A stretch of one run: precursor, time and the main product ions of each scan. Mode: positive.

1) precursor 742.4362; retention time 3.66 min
Mz = [136.075, 211.142, 227.100, 270.185, 279.133, 310.210, 311.215, 312.155, 397.240, 425.242, 426.216, 524.312, 525.315, 528.339];
rel = [19, 68, 18, 16, 77, 100, 19, 28, 27, 74, 21, 49, 16, 39];

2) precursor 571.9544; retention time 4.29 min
Mz = [110.069, 116.157, 119.913, 129.104, 143.115, 201.120, 211.104, 221.130, 227.175, 229.117, 337.049, 407.214, 411.328, 428.156];
rel = [27, 18, 16, 17, 18, 100, 16, 15, 23, 20, 15, 18, 18, 16];

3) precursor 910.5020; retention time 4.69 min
Mz = [169.132, 229.154, 288.126, 373.152, 425.274, 458.241, 486.231, 487.242, 490.001, 512.723, 583.285, 655.354, 682.361, 683.369];
rel = [100, 45, 18, 20, 36, 16, 77, 34, 14, 14, 26, 13, 26, 20];

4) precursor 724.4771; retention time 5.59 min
Mz = [217.105, 310.274, 427.876, 437.193, 437.827, 438.195, 439.204, 440.216, 451.020, 455.218, 457.277, 490.050, 495.194, 579.036];
rel = [8, 11, 7, 100, 8, 34, 11, 8, 7, 7, 9, 8, 7, 8];

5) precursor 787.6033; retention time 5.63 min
Mz = [115.082, 135.002, 136.080, 184.072, 229.151, 277.108, 321.125, 584.945, 600.519, 603.592, 704.906, 724.503, 729.275, 787.607];
rel = [15, 24, 16, 100, 12, 12, 12, 12, 17, 12, 13, 12, 13, 15];

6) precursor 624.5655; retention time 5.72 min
Mz = [129.103, 212.235, 252.055, 252.166, 310.271, 337.105, 337.283, 338.110, 338.285, 339.284, 426.932, 437.200, 539.994, 622.026];
rel = [4, 3, 3, 3, 33, 12, 100, 4, 25, 3, 3, 3, 4, 6];

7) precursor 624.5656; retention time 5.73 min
Mz = [284.195, 310.271, 337.102, 337.283, 337.819, 338.105, 338.279, 422.973, 437.189, 450.889, 474.240, 480.255, 541.063, 622.029];
rel = [14, 47, 43, 100, 13, 17, 18, 16, 30, 14, 12, 15, 17, 19];

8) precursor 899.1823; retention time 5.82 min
Mz = [181.860, 229.153, 230.152, 312.153, 342.238, 357.176, 437.989, 470.265, 499.290, 751.124, 782.554, 848.976, 851.533, 868.509];
rel = [10, 100, 31, 10, 9, 10, 10, 10, 9, 9, 11, 9, 11, 13];

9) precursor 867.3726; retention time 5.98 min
Mz = [276.992, 311.261, 337.107, 373.825, 398.365, 437.189, 453.169, 454.171, 454.925, 455.170, 456.170, 457.176, 490.289, 544.805];
rel = [1, 2, 2, 2, 2, 4, 100, 26, 2, 14, 3, 2, 2, 2];

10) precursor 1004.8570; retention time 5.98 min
Mz = [104.050, 136.073, 283.128, 284.129, 295.117, 343.194, 414.171, 415.173, 490.294, 513.239, 514.239, 651.378, 702.304, 966.113];
rel = [16, 47, 65, 19, 26, 27, 100, 48, 16, 22, 29, 15, 14, 14];

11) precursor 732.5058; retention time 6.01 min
Mz = [184.072, 282.280, 297.282, 300.290, 301.292, 316.284, 316.319, 317.322, 317.696, 318.300, 319.304, 339.298, 437.193, 465.257];
rel = [25, 17, 4, 15, 11, 7, 13, 4, 3, 100, 29, 3, 6, 4];

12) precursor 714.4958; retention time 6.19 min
Mz = [120.052, 130.108, 184.078, 252.270, 264.268, 282.278, 283.282, 284.286, 284.329, 300.290, 301.290, 311.260, 437.201, 445.220];
rel = [3, 3, 5, 5, 4, 100, 16, 3, 3, 15, 8, 3, 3, 3];

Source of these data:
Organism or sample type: Homo sapiens
Mass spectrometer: maXis
Run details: material: sputum; method: C18 reversed-phase, positive ESI, maXis qTOF
Title: Cross Sectional CF Sputum Samples
